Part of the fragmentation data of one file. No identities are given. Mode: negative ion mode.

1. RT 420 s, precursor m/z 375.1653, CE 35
[357.153,880], [329.086,567], [308.107,1103], [259.001,440], [254.880,392], [200.120,844], [199.116,10000], [194.057,327], [193.053,7065], [175.041,3486], [174.972,307], [137.110,497], [113.035,3171]

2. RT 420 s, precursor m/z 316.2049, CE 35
[299.060,670], [275.185,477], [273.214,468], [273.031,656], [272.848,489], [272.211,4958], [271.860,597], [255.066,319], [248.921,1019], [219.865,900], [213.132,2438], [188.117,337], [187.113,4971], [174.100,635], [173.096,10000], [113.033,327], [111.090,466]

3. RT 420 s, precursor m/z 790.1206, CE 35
[613.823,2172], [613.094,353], [612.063,8286], [611.061,10000], [610.069,546], [594.802,392], [433.008,425], [411.024,1162], [410.020,6909]

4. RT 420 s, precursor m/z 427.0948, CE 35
[410.037,415], [408.163,688], [370.102,542], [368.134,444], [359.906,490], [359.131,821], [330.121,744], [329.118,7129], [308.138,1233], [308.109,636], [307.134,10000]

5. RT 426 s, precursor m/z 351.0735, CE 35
[333.091,641], [333.061,922], [308.082,1126], [307.079,10000], [305.968,380], [277.066,620]

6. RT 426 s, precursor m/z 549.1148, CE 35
[530.970,812], [504.952,644], [452.149,1586], [451.146,10000], [433.136,543], [429.029,305], [406.742,806], [387.895,529], [370.784,603], [369.994,623], [369.927,421], [368.788,548], [347.946,396]

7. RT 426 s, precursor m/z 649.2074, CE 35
[365.078,351], [346.081,399], [325.101,1447], [324.097,10000], [301.104,685]

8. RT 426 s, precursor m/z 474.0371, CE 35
[457.029,807], [456.026,5254], [429.871,500], [429.012,724], [428.031,1555], [427.074,308], [411.023,1881], [410.020,10000], [376.801,1653], [374.805,675], [353.919,994], [327.919,600], [310.939,317], [298.000,474], [294.977,971], [273.145,981], [272.829,1379]

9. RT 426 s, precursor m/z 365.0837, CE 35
[322.093,1199], [321.089,10000], [197.026,796]

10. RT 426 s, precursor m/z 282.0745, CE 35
[163.042,364], [162.038,10000], [124.019,366]

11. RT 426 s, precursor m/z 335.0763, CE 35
[318.139,8057], [318.068,521], [317.064,5718], [307.078,365], [302.088,977], [301.111,755], [301.085,10000], [247.051,527], [194.057,320], [193.054,6216], [175.041,1733], [160.031,324], [159.027,8369], [141.015,626], [131.029,811], [125.036,497], [113.035,2742]

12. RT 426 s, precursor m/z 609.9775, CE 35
[591.940,584], [591.085,613], [513.011,972], [512.721,413], [512.008,8398], [511.717,718], [511.070,714], [491.030,442], [490.027,4258], [458.061,777], [411.024,377], [410.020,7554], [408.025,688], [392.060,308], [370.078,1423], [368.006,531], [216.909,10000]

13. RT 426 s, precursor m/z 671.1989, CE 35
[347.093,1083], [346.089,10000], [328.077,572]

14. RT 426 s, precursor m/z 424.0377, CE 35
[406.025,405], [396.040,1368], [380.043,461], [379.031,1479], [378.027,10000], [365.083,381], [276.992,804], [259.982,660], [258.980,8975], [240.967,916], [196.974,528], [182.957,2422], [154.960,384]

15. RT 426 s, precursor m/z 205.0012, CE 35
[126.040,369], [125.036,8574], [124.024,455], [123.021,10000], [98.034,538], [80.973,1823], [79.965,367]

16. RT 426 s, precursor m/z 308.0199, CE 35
[228.055,4185], [221.983,461], [220.979,10000], [148.054,709], [141.015,3643], [122.003,720], [96.969,374]

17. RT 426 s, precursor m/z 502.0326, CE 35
[458.962,377], [458.831,1206], [457.027,857], [456.947,430], [456.026,6479], [441.104,450], [421.885,402], [421.751,555], [411.023,2065], [410.020,10000], [382.818,335], [382.070,395], [381.065,594], [372.867,323], [360.817,479], [351.919,490], [350.785,417], [323.976,349], [322.973,3733], [299.995,491], [278.983,349], [270.828,360]

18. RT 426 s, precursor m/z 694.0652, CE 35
[648.058,531], [519.800,707], [516.008,1267], [515.005,10000], [493.848,623]

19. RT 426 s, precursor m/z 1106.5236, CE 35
[701.365,1909], [700.362,10000]

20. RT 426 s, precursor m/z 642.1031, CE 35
[597.099,504], [596.096,2354], [575.117,2173], [574.114,10000], [543.942,870], [465.875,1400], [464.100,457], [464.065,304], [463.857,323], [463.093,601], [462.988,308], [442.065,349], [441.061,2644], [389.770,931]

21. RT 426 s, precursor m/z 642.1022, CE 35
[597.098,459], [596.095,2318], [575.117,2157], [574.113,10000], [442.064,376], [441.061,2690]

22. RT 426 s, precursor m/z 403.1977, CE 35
[386.190,1259], [386.066,2268], [385.187,9985], [383.072,693], [360.076,898], [359.871,1627], [359.056,920], [358.974,1100], [357.050,2250], [340.079,775], [335.947,771], [323.941,2935], [322.941,1613], [313.965,1396], [313.140,805], [302.926,836], [285.170,2247], [282.989,1655], [260.873,10000], [227.997,3899], [227.165,4060], [227.128,1849], [224.056,1287], [193.035,1543], [178.050,1589], [175.024,3188], [157.014,1136], [155.107,2059]

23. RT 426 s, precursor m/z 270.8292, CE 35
[267.959,611], [260.975,414], [242.964,1147], [242.850,311], [227.953,409], [225.955,1477], [206.866,1381], [192.066,2037], [190.051,826], [188.986,617], [168.889,337], [161.918,5205], [152.917,10000], [140.999,779], [96.960,498]

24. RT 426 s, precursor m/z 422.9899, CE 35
[405.079,574], [380.002,1165], [378.999,9683], [376.763,1175], [360.989,509], [348.988,2966], [347.980,640], [335.009,584], [332.994,541], [321.964,530], [320.994,486], [318.978,1066], [316.999,1277], [306.978,2710], [306.002,583], [304.999,5332], [291.020,751], [290.983,1313], [289.004,892], [275.996,482], [274.988,828], [264.968,3276], [262.988,3584], [248.972,1143], [247.965,10000], [246.992,706], [227.936,1390], [220.978,914]

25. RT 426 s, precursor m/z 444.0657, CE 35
[408.949,826], [408.037,625], [407.034,786], [406.952,360], [401.042,612], [400.213,750], [400.035,408], [399.210,3552], [398.207,517], [398.029,745], [397.025,892], [363.984,338], [347.092,1385], [346.089,10000], [325.108,1212], [324.105,8862], [322.019,616], [269.094,656], [193.055,9170], [175.043,414]

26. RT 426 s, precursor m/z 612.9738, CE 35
[594.050,526], [587.813,1396], [569.074,2062], [568.802,2466], [568.071,4553], [514.719,462], [477.748,422], [451.013,922], [435.011,2439], [434.917,824], [434.014,1001], [433.915,10000], [433.009,3503], [422.716,390], [412.760,763], [412.030,742], [411.026,4021], [410.020,1688], [367.788,566], [254.857,599]

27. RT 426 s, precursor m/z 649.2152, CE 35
[325.109,1276], [324.105,10000], [301.112,399]

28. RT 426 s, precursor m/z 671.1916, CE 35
[347.085,1087], [346.082,10000], [328.070,556]

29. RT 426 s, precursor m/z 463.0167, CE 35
[445.136,781], [445.084,509], [444.081,2170], [394.830,461], [372.871,484], [365.048,2213], [362.047,528], [361.044,2913], [344.070,397], [343.066,4839], [333.937,640], [315.926,393], [294.974,3291], [291.098,740], [287.987,491], [286.984,10000], [232.973,547], [178.962,532], [167.034,1276]

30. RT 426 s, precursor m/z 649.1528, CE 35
[325.075,1152], [324.072,10000]

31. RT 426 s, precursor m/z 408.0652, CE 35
[391.056,1364], [390.052,10000], [286.032,1118], [272.985,1088], [216.989,449]

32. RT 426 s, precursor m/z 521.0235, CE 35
[462.101,349], [441.717,1060], [441.003,817], [440.004,356], [423.993,674], [423.091,1814], [422.989,3186], [401.978,337], [401.109,898], [380.094,563], [379.091,3772], [345.930,562], [344.924,2058], [342.967,755], [341.964,10000], [325.903,961], [320.985,465], [319.982,7290], [260.023,426], [178.051,3411]

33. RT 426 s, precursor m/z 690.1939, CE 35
[543.090,360], [365.084,2048], [347.091,1039], [346.088,10000], [328.076,556]

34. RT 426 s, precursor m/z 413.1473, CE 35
[395.993,487], [349.128,562], [346.086,1427], [238.102,993], [237.098,10000], [193.104,1913], [175.040,1583], [149.074,994], [113.034,614]

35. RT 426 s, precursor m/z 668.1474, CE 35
[491.104,400], [365.048,310], [344.070,467], [343.066,3965], [325.075,1049], [324.072,10000]

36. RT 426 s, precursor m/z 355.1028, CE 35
[276.142,543], [275.138,10000], [260.114,759]

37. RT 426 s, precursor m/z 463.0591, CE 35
[446.020,311], [445.177,964], [445.125,417], [444.122,1390], [365.082,2183], [362.081,385], [361.077,2137], [344.102,544], [343.098,4873], [333.968,582], [315.956,343], [295.001,3423], [291.125,855], [288.014,641], [287.010,10000], [232.995,532], [178.979,523], [175.040,364], [167.050,1148]

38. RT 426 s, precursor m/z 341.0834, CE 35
[323.069,907], [278.096,1571], [277.076,806], [274.026,481], [193.053,1191], [175.041,5635], [166.038,574], [165.034,8306], [121.040,581], [114.038,353], [113.034,10000], [95.022,643]

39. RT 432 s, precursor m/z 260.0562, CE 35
[241.129,410], [225.079,1111], [224.076,10000], [223.859,708], [221.861,1141], [216.107,316]

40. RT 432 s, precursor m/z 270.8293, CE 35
[267.971,392], [267.953,560], [253.065,342], [242.974,585], [242.958,969], [242.859,351], [242.843,477], [228.003,566], [227.948,453], [225.964,825], [225.949,1873], [207.934,359], [206.874,819], [206.861,1649], [192.073,974], [192.062,1642], [191.078,423], [190.057,718], [190.046,1312], [188.992,513], [188.981,894], [184.020,342], [168.886,433], [161.914,5078], [154.910,406], [152.914,10000], [140.996,667], [96.958,782]

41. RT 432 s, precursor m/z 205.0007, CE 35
[141.033,1919], [125.036,10000], [113.035,391], [99.018,1635], [97.039,448], [80.973,3875], [79.965,922]

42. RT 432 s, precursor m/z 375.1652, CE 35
[361.076,815], [330.977,631], [308.038,529], [199.117,2134], [194.057,436], [193.054,10000], [175.042,2593], [113.035,2954]

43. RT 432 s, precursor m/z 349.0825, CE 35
[330.923,333], [282.076,965], [221.031,686], [220.027,10000], [202.015,510], [198.043,1220]

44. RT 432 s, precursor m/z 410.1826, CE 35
[393.040,424], [392.171,735], [367.036,3755], [366.030,10000], [323.048,770], [249.981,415], [234.150,1068], [175.025,1027]

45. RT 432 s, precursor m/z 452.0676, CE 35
[225.079,789], [224.075,10000], [204.998,391]

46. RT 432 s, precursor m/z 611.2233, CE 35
[568.070,1000], [513.011,302], [433.009,582], [432.164,930], [411.185,1313], [411.025,796], [410.182,10000], [410.020,2793], [216.909,470]

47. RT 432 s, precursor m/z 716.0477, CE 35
[537.990,1282], [536.987,10000], [515.005,1909]

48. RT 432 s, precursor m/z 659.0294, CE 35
[612.063,436], [562.064,2090], [561.060,10000], [483.845,328], [482.958,1094], [481.821,334]

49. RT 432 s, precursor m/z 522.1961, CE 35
[477.193,1022], [476.189,6836], [455.211,1741], [454.207,10000]

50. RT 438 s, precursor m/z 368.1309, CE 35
[351.122,381], [350.118,1523], [349.096,395], [342.959,578], [325.017,440], [324.947,534], [324.100,1840], [323.033,466], [323.001,555], [322.029,2788], [311.106,367], [309.019,3394], [299.947,611], [296.904,393], [296.011,516], [287.856,388], [278.099,324], [270.852,510], [257.021,5269], [209.085,559], [193.065,931], [193.051,522], [192.082,1339], [177.057,336], [175.038,6221], [162.851,1296], [157.026,405], [113.032,10000]

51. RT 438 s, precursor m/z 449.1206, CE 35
[370.069,613], [360.069,347], [359.970,639], [348.098,773], [347.096,2117], [346.093,517], [225.059,750], [224.056,10000], [222.077,327]
